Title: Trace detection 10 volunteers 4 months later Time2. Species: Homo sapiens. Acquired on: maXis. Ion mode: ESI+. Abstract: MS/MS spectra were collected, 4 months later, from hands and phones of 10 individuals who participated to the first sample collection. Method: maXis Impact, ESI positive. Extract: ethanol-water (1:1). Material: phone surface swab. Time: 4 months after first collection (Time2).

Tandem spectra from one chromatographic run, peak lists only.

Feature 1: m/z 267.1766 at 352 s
"m/e","Int."
"98.985","100"
"155.047","39"
"211.110","18"
"100.986","5"
"156.051","3"
"251.203","3"
"116.997","3"
"99.051","2"
"157.044","2"

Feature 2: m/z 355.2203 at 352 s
"m/e","Int."
"107.071","100"
"275.256","17"
"89.059","12"
"353.271","12"
"263.233","11"
"187.028","9"
"327.236","9"
"289.151","7"
"113.133","7"
"247.139","7"

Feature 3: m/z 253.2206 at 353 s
"m/e","Int."
"235.208","100"
"217.196","80"
"97.103","30"
"125.135","29"
"151.147","28"
"109.103","28"
"111.118","23"
"253.217","22"
"147.116","21"
"137.133","21"

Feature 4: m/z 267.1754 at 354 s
"m/e","Int."
"98.984","100"
"223.208","52"
"211.111","30"
"209.883","23"
"165.164","22"
"249.224","22"
"95.083","22"
"149.067","22"
"97.103","18"
"183.144","18"

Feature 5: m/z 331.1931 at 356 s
"m/e","Int."
"331.189","100"
"289.156","35"
"290.164","9"
"307.157","8"
"152.071","6"
"133.107","6"
"259.102","6"
"250.186","6"
"177.023","5"
"232.171","5"

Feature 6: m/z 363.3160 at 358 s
"m/e","Int."
"195.121","100"
"89.063","92"
"151.095","59"
"133.087","47"
"283.202","44"
"93.067","41"
"109.104","41"
"299.130","40"
"245.071","38"
"302.676","38"

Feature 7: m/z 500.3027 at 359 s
"m/e","Int."
"500.297","100"
"498.364","20"
"498.332","11"
"222.203","10"
"289.093","10"
"400.769","10"
"497.776","10"
"281.145","9"
"485.337","9"
"323.681","9"

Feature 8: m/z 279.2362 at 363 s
"m/e","Int."
"95.087","100"
"109.102","68"
"137.134","55"
"123.117","50"
"209.155","44"
"96.089","41"
"163.146","38"
"121.107","36"
"97.103","35"
"119.085","33"

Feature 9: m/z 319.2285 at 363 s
"m/e","Int."
"319.227","100"
"317.207","15"
"299.165","12"
"155.058","9"
"205.122","8"
"251.085","8"
"155.107","7"
"109.103","7"
"89.862","7"
"164.835","7"

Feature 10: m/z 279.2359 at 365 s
"m/e","Int."
"279.239","100"
"109.105","73"
"261.241","69"
"167.092","63"
"99.079","62"
"255.014","62"
"183.136","59"
"137.134","54"
"181.114","53"
"91.055","52"

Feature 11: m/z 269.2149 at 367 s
"m/e","Int."
"205.195","100"
"233.192","35"
"215.178","30"
"135.115","27"
"121.102","23"
"251.201","22"
"234.199","18"
"97.066","17"
"123.116","14"
"253.206","14"

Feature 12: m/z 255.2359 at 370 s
"m/e","Int."
"237.221","100"
"219.214","76"
"121.101","49"
"238.230","45"
"109.103","45"
"171.136","43"
"181.159","38"
"91.053","36"
"163.151","30"
"139.111","27"

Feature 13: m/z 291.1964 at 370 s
"m/e","Int."
"291.195","100"
"196.110","63"
"96.086","58"
"95.051","52"
"271.148","52"
"133.100","50"
"190.983","45"
"217.124","44"
"204.114","42"
"215.184","42"

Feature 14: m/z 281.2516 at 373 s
"m/e","Int."
"263.238","100"
"245.226","86"
"125.133","72"
"97.103","63"
"281.250","47"
"133.102","45"
"109.102","44"
"193.159","43"
"135.118","41"
"149.133","39"

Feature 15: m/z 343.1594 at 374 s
"m/e","Int."
"163.076","100"
"105.035","32"
"164.081","13"
"91.056","3"
"106.036","2"
"169.155","2"
"174.114","2"

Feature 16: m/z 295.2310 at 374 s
"m/e","Int."
"277.217","100"
"278.218","33"
"151.112","32"
"99.082","26"
"179.143","23"
"241.196","19"
"161.136","16"
"125.096","13"
"177.126","13"
"93.070","13"

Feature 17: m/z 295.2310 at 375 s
"m/e","Int."
"277.218","100"
"278.220","48"
"151.112","20"
"231.213","19"
"259.208","18"
"149.128","16"
"161.133","15"
"165.123","15"
"95.050","14"
"95.089","14"

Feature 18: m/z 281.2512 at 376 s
"m/e","Int."
"263.235","100"
"245.228","71"
"237.223","57"
"219.213","51"
"97.102","49"
"183.139","48"
"264.240","47"
"281.250","38"
"221.229","36"
"175.142","34"

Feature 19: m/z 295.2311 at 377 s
"m/e","Int."
"277.217","100"
"278.221","51"
"161.138","42"
"151.116","39"
"152.118","39"
"293.209","37"
"107.086","37"
"195.103","29"
"183.144","28"
"189.111","26"

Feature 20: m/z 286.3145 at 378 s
"m/e","Int."
"286.313","100"
"93.073","6"
"189.163","6"
"83.059","6"
"111.124","6"
"267.165","6"
"254.134","6"
"268.303","6"
"178.054","5"
"109.106","5"

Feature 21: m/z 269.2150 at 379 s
"m/e","Int."
"95.088","100"
"251.203","96"
"253.207","95"
"223.208","89"
"215.180","65"
"125.061","60"
"252.199","60"
"113.059","56"
"99.116","52"
"98.068","49"

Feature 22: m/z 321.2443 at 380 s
"m/e","Int."
"321.242","100"
"263.240","14"
"280.162","6"
"165.170","5"
"109.111","5"
"232.050","5"
"151.127","4"
"97.099","4"
"139.071","4"
"185.151","4"

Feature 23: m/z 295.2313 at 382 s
"m/e","Int."
"277.217","100"
"278.225","37"
"295.228","25"
"165.134","24"
"123.116","22"
"112.124","21"
"108.086","20"
"201.111","20"
"179.099","19"
"105.069","19"

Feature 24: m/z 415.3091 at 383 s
"m/e","Int."
"415.305","100"
"151.097","38"
"324.253","36"
"333.301","27"
"334.304","16"
"88.039","16"
"89.061","14"
"394.222","13"
"179.057","10"
"413.273","10"

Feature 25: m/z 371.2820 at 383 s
"m/e","Int."
"371.278","100"
"369.355","4"
"283.257","4"
"199.132","3"
"233.071","3"
"355.288","3"
"188.084","3"
"245.110","3"
"301.168","3"
"331.201","3"

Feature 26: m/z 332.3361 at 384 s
"m/e","Int."
"332.332","100"
"240.269","21"
"91.056","12"
"111.115","11"
"241.273","8"
"255.099","8"
"293.214","7"
"321.216","7"
"178.041","7"
"123.119","7"

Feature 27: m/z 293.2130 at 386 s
"m/e","Int."
"293.210","100"
"126.971","8"
"217.195","8"
"181.159","8"
"97.102","8"
"173.131","8"
"237.100","8"
"189.109","8"
"245.178","8"
"280.165","7"

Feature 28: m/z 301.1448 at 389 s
"m/e","Int."
"301.142","100"
"143.106","12"
"91.056","11"
"131.071","11"
"137.060","10"
"184.033","10"
"265.257","10"
"93.071","10"
"299.137","10"
"111.115","10"

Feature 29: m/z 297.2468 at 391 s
"m/e","Int."
"183.138","100"
"279.230","29"
"280.238","29"
"169.160","23"
"95.085","22"
"251.234","18"
"252.243","15"
"169.125","12"
"81.070","11"
"93.067","10"

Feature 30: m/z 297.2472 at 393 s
"m/e","Int."
"183.138","100"
"251.239","36"
"279.235","30"
"169.158","15"
"141.128","14"
"95.088","13"
"233.234","10"
"184.143","9"
"153.129","9"
"280.233","9"

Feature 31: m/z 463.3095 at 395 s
"m/e","Int."
"460.736","100"
"461.291","85"
"461.248","82"
"133.083","72"
"431.269","63"
"177.111","62"
"373.214","62"
"166.137","52"
"221.140","50"
"279.715","49"

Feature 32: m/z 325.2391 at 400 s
"m/e","Int."
"325.238","100"
"323.257","27"
"186.223","25"
"199.073","22"
"115.069","22"
"223.193","21"
"262.105","20"
"209.191","20"
"285.154","20"
"279.111","19"

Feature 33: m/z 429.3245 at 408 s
"m/e","Int."
"429.318","100"
"347.316","16"
"151.098","7"
"89.058","6"
"348.316","5"
"133.086","5"
"255.124","5"
"107.067","4"
"427.276","4"
"427.218","4"

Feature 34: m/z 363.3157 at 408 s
"m/e","Int."
"195.124","100"
"89.060","90"
"361.367","90"
"361.268","82"
"312.746","65"
"195.038","63"
"273.143","59"
"196.129","55"
"329.205","55"
"169.201","53"

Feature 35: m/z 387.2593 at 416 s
"m/e","Int."
"385.295","100"
"184.075","72"
"358.703","66"
"227.068","61"
"93.071","58"
"100.137","57"
"369.709","56"
"94.072","55"
"285.224","54"
"380.766","53"

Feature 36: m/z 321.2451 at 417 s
"m/e","Int."
"137.132","100"
"149.089","97"
"281.693","97"
"189.158","94"
"119.082","90"
"275.204","90"
"164.115","89"
"157.051","85"
"223.177","85"
"97.099","79"

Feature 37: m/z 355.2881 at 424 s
"m/e","Int."
"263.236","100"
"337.269","61"
"161.132","49"
"97.103","39"
"229.067","37"
"139.111","34"
"147.112","32"
"127.105","32"
"169.121","31"
"155.159","31"

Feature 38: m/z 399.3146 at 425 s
"m/e","Int."
"399.309","100"
"193.126","7"
"108.080","6"
"397.274","6"
"106.076","6"
"277.215","6"
"367.212","6"
"273.177","6"
"231.090","6"
"107.070","6"

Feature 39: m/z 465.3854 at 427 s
"m/e","Int."
"465.381","100"
"133.087","38"
"283.178","37"
"423.222","29"
"177.112","28"
"89.063","27"
"383.315","22"
"271.265","21"
"284.175","20"
"125.134","18"

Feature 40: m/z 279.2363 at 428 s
"m/e","Int."
"279.234","100"
"109.102","44"
"123.119","29"
"95.086","26"
"137.132","20"
"261.220","16"
"191.142","12"
"110.067","12"
"161.132","11"
"163.147","11"

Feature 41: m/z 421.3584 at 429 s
"m/e","Int."
"421.353","100"
"339.289","59"
"239.152","51"
"133.087","37"
"90.062","21"
"177.114","17"
"89.063","16"
"240.150","16"
"151.099","15"
"340.288","15"

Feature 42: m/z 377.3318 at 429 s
"m/e","Int."
"377.327","100"
"89.060","46"
"195.123","35"
"133.089","25"
"375.272","10"
"271.261","9"
"177.114","9"
"151.099","8"
"196.125","8"
"134.090","8"

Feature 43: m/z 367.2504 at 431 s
"m/e","Int."
"367.247","100"
"365.272","31"
"201.151","14"
"111.132","12"
"333.218","12"
"298.171","11"
"173.008","11"
"347.162","10"
"325.255","10"
"324.746","9"

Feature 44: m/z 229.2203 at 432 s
"m/e","Int."
"83.086","100"
"145.925","96"
"186.961","96"
"86.108","94"
"169.150","91"
"210.105","91"
"103.076","85"
"132.106","83"
"200.981","83"
"109.098","81"

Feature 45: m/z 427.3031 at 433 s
"m/e","Int."
"166.092","100"
"329.189","94"
"210.121","82"
"254.143","81"
"177.114","64"
"425.339","64"
"425.214","64"
"89.058","55"
"124.081","51"
"401.200","49"

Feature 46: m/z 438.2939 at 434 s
"m/e","Int."
"361.332","100"
"151.095","57"
"257.176","43"
"276.163","38"
"259.178","35"
"308.259","35"
"89.060","31"
"308.224","31"
"383.318","31"
"435.804","31"

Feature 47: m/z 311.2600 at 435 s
"m/e","Int."
"311.257","100"
"292.160","46"
"99.112","40"
"177.176","37"
"151.928","34"
"139.114","34"
"153.123","33"
"139.149","31"
"211.062","31"
"123.121","30"

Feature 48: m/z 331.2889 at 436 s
"m/e","Int."
"313.277","100"
"239.239","67"
"314.282","65"
"109.101","62"
"221.225","38"
"83.084","38"
"240.248","29"
"85.103","27"
"95.088","24"
"153.128","24"

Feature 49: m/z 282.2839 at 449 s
"m/e","Int."
"282.282","100"
"114.092","34"
"109.104","30"
"135.117","25"
"247.241","25"
"111.117","24"
"163.154","20"
"150.138","17"
"195.130","17"
"141.163","16"

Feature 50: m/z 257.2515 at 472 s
"m/e","Int."
"257.249","100"
"85.099","18"
"117.093","8"
"131.106","7"
"135.122","6"
"89.059","5"
"159.144","4"
"111.079","4"
"95.086","4"
"107.082","4"

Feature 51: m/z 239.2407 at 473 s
"m/e","Int."
"109.101","100"
"95.087","73"
"239.241","59"
"85.101","50"
"151.146","49"
"97.102","48"
"123.117","44"
"221.230","44"
"166.127","29"
"99.116","27"

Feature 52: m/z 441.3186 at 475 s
"m/e","Int."
"210.114","100"
"329.185","83"
"166.088","61"
"408.271","57"
"367.278","41"
"439.317","40"
"102.070","35"
"144.075","34"
"189.112","32"
"199.112","30"

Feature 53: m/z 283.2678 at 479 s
"m/e","Int."
"265.255","100"
"247.241","71"
"121.100","48"
"157.121","43"
"135.116","40"
"149.132","40"
"125.096","37"
"199.175","37"
"153.127","33"
"139.110","33"

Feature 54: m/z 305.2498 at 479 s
"m/e","Int."
"305.246","100"
"275.174","15"
"289.152","9"
"118.150","4"

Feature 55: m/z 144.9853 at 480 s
"m/e","Int."
"144.983","100"
"121.967","85"
"131.963","49"
"103.955","28"
"122.966","9"
"109.035","7"
"132.963","7"
"122.126","5"

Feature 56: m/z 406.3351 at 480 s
"m/e","Int."
"406.331","100"
"360.323","22"
"361.329","4"
"362.330","2"
"334.162","1"
"285.342","1"
"247.133","1"
"89.065","1"
"401.742","1"
"138.937","1"

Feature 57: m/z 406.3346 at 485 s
"m/e","Int."
"406.330","100"
"360.326","13"
"342.200","5"
"361.334","5"
"363.203","5"
"391.210","4"
"390.368","4"
"403.856","4"
"335.132","3"
"356.889","3"

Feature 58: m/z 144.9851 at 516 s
"m/e","Int."
"121.967","100"
"144.983","98"
"131.963","48"
"103.956","29"
"122.970","7"
"92.054","5"
"121.903","4"
"99.932","4"
"86.965","4"
"121.927","4"

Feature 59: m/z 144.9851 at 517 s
"m/e","Int."
"121.967","100"
"144.983","73"
"131.963","38"
"103.956","28"
"132.969","8"
"119.069","4"
"110.926","4"
"84.001","3"
"122.000","3"
"121.896","3"

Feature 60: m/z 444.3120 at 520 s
"m/e","Int."
"444.307","100"
"242.921","3"
"311.271","3"
"220.099","2"
"159.121","2"
"428.361","2"
"165.085","2"
"259.168","2"
"441.050","2"
"257.138","2"

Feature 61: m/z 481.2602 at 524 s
"m/e","Int."
"413.268","100"
"414.268","27"
"301.141","12"
"302.148","11"
"189.011","10"
"479.341","7"
"415.273","5"
"90.977","4"
"171.017","4"
"431.296","4"

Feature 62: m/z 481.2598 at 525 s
"m/e","Int."
"413.266","100"
"479.349","37"
"414.271","37"
"301.140","21"
"172.119","15"
"433.317","15"
"439.137","15"
"437.341","14"
"90.976","14"
"279.083","14"

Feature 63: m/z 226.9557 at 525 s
"m/e","Int."
"158.964","100"
"90.976","99"
"186.985","14"
"202.995","13"
"146.955","13"
"184.982","12"
"181.966","11"
"99.970","11"
"213.119","11"
"161.967","10"

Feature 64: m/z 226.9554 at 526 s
"m/e","Int."
"158.964","100"
"90.977","98"
"97.101","16"
"125.134","16"
"145.954","15"
"116.972","12"
"91.955","7"
"99.938","3"

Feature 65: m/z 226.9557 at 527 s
"m/e","Int."
"158.967","100"
"90.975","70"
"159.965","24"
"211.119","23"
"99.898","18"
"181.127","18"
"208.174","15"
"226.954","14"
"145.959","13"
"160.860","8"

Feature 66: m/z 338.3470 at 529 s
"m/e","Int."
"338.343","100"
"321.314","16"
"322.322","12"
"121.103","8"
"303.305","8"
"135.118","8"
"100.077","8"
"95.084","7"
"111.084","6"
"114.093","5"

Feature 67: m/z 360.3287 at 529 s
"m/e","Int."
"360.325","100"
"90.977","16"
"226.951","14"
"158.964","12"
"267.274","9"
"251.157","8"
"193.087","8"
"159.872","6"
"80.952","6"
"202.166","6"

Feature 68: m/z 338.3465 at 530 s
"m/e","Int."
"338.343","100"
"97.102","13"
"321.316","13"
"149.134","8"
"163.147","7"
"121.106","7"
"303.305","6"
"97.064","5"
"139.149","5"
"111.120","5"

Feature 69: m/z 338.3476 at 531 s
"m/e","Int."
"338.344","100"
"135.120","34"
"151.134","30"
"303.302","24"
"241.235","19"
"304.310","19"
"94.072","17"
"191.175","17"
"111.080","15"
"150.129","15"

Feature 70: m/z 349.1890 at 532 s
"m/e","Int."
"224.201","100"
"181.087","90"
"316.982","72"
"156.174","71"
"119.087","55"
"304.246","49"
"347.155","42"

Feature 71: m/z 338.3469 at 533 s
"m/e","Int."
"338.343","100"
"100.077","17"
"261.275","15"
"139.112","15"
"139.153","14"
"122.107","14"
"111.074","13"
"304.313","13"
"150.125","12"
"321.152","12"

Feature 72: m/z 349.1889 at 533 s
"m/e","Int."
"349.185","100"
"305.262","5"
"123.126","5"
"298.079","4"
"321.311","4"
"309.193","4"
"294.287","4"
"164.146","4"
"151.145","3"
"307.013","3"

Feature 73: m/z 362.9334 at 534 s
"m/e","Int."
"226.951","100"
"90.978","29"
"158.965","19"
"262.979","16"
"255.093","14"
"323.159","12"
"361.328","12"
"251.104","10"
"345.218","10"
"348.090","10"

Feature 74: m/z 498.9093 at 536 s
"m/e","Int."
"226.953","100"
"158.963","40"
"362.926","28"
"90.979","25"
"497.369","23"
"430.911","16"
"303.961","15"
"463.295","15"
"496.849","15"
"229.021","14"

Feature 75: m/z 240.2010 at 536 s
"m/e","Int."
"240.198","100"
"99.045","13"
"175.912","12"
"124.119","12"
"151.144","12"
"153.108","10"
"181.161","10"
"123.114","9"
"179.990","9"
"167.181","8"

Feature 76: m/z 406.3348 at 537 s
"m/e","Int."
"360.330","100"
"200.958","88"
"360.280","88"
"149.025","75"
"149.142","69"
"283.268","62"
"252.872","58"
"362.315","55"
"359.204","54"
"200.862","51"

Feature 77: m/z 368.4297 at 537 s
"m/e","Int."
"368.425","100"
"320.858","8"
"135.117","7"
"308.223","6"
"95.088","6"
"252.875","6"
"300.860","4"
"366.925","4"
"320.253","4"
"355.164","3"

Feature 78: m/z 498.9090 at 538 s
"m/e","Int."
"226.950","100"
"497.388","51"
"90.975","44"
"158.965","38"
"497.358","37"
"362.930","35"
"123.046","28"
"224.908","27"
"265.962","26"
"497.314","26"

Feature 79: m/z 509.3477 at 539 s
"m/e","Int."
"507.367","100"
"507.673","65"
"110.069","56"
"367.146","54"
"85.099","52"
"451.352","50"
"142.937","49"
"125.098","47"
"257.134","45"
"238.908","44"

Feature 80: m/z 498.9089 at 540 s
"m/e","Int."
"226.956","100"
"158.963","29"
"362.924","29"
"362.960","19"
"363.927","18"
"497.382","18"
"226.900","18"
"267.269","17"
"465.332","16"
"294.929","15"

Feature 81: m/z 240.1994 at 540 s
"m/e","Int."
"240.197","100"
"174.942","11"
"86.095","10"
"97.064","10"
"170.969","9"
"90.980","9"
"129.987","9"
"152.100","9"
"137.130","8"
"181.161","8"

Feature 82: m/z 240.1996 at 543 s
"m/e","Int."
"240.197","100"
"114.093","14"
"125.099","14"
"223.252","14"
"124.124","13"
"208.100","13"
"128.106","13"
"181.165","11"
"198.181","9"
"203.140","6"

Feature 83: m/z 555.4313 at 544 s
"m/e","Int."
"555.425","100"
"553.371","13"
"553.872","9"
"552.384","9"
"553.753","7"
"226.955","6"
"553.329","6"
"552.452","6"
"553.444","6"
"124.126","5"

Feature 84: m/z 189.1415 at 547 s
"m/e","Int."
"189.138","100"
"149.119","35"
"165.935","13"
"150.126","13"

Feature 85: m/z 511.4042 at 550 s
"m/e","Int."
"511.397","100"
"509.259","9"
"133.087","9"
"509.403","8"
"508.765","7"
"441.291","7"
"509.852","7"
"256.268","7"
"273.201","7"
"142.938","7"

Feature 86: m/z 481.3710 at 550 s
"m/e","Int."
"481.367","100"
"441.296","53"
"479.336","34"
"365.279","34"
"479.834","30"
"366.291","29"
"479.329","25"
"365.346","24"
"432.346","24"
"478.864","24"

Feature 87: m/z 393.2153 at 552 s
"m/e","Int."
"393.211","100"
"197.982","12"
"350.344","9"
"90.979","7"
"158.968","7"
"226.952","7"
"391.348","6"
"353.285","6"
"334.142","6"
"391.376","5"

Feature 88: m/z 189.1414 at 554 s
"m/e","Int."
"189.141","100"
"149.934","20"
"90.979","13"
"175.138","13"
"175.114","12"
"149.121","12"
"167.939","10"
"147.952","10"

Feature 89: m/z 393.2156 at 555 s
"m/e","Int."
"393.210","100"
"391.289","24"
"391.324","22"
"226.950","19"
"251.091","19"
"378.383","18"
"172.998","17"
"323.135","17"
"358.165","15"
"388.185","6"

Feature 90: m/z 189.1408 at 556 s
"m/e","Int."
"189.138","100"
"108.907","23"
"149.116","17"
"80.946","16"
"146.982","14"
"134.094","12"

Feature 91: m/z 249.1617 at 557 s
"m/e","Int."
"249.160","100"
"193.109","18"
"213.049","13"
"97.978","5"

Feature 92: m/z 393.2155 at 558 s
"m/e","Int."
"393.211","100"
"167.039","17"
"283.241","17"
"284.062","13"
"226.952","12"
"265.965","11"
"287.150","9"
"237.176","2"

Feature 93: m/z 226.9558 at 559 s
"m/e","Int."
"158.965","100"
"90.977","96"
"143.979","20"
"184.198","16"
"167.139","15"
"91.005","15"
"114.110","14"
"226.952","13"
"205.047","12"
"162.974","10"

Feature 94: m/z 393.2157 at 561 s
"m/e","Int."
"345.931","100"
"113.138","83"
"226.955","82"
"238.222","76"
"325.204","76"
"351.274","73"
"123.937","71"
"391.247","67"
"337.108","65"
"323.315","62"

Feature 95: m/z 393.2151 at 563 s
"m/e","Int."
"393.210","100"
"226.960","16"
"129.989","15"
"210.195","14"
"90.978","12"
"359.344","12"
"158.962","11"
"365.311","10"
"258.102","7"
"325.330","5"

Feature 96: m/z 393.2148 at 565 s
"m/e","Int."
"393.211","100"
"226.951","15"
"158.963","14"
"323.113","14"
"129.987","13"
"216.926","10"
"349.294","9"
"164.028","9"
"265.973","9"
"348.168","4"

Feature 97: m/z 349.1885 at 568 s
"m/e","Int."
"349.185","100"
"309.195","5"
"141.128","4"
"107.085","4"
"95.084","4"
"110.102","4"
"297.731","4"
"304.281","4"
"305.261","4"
"143.166","4"

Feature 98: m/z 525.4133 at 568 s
"m/e","Int."
"525.413","100"
"523.370","45"
"270.225","22"
"492.290","18"
"184.889","18"
"352.900","17"
"523.382","16"
"264.271","15"
"265.966","15"
"391.909","15"

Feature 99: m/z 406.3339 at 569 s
"m/e","Int."
"360.321","100"
"270.991","37"
"380.945","29"
"389.762","29"
"90.980","28"
"361.350","28"
"252.126","24"
"271.050","24"
"139.151","23"
"207.205","23"

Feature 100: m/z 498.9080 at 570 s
"m/e","Int."
"226.953","100"
"158.963","44"
"362.924","41"
"90.975","21"
"430.920","21"
"348.276","20"
"497.369","19"
"294.943","17"
"453.996","17"
"295.945","15"
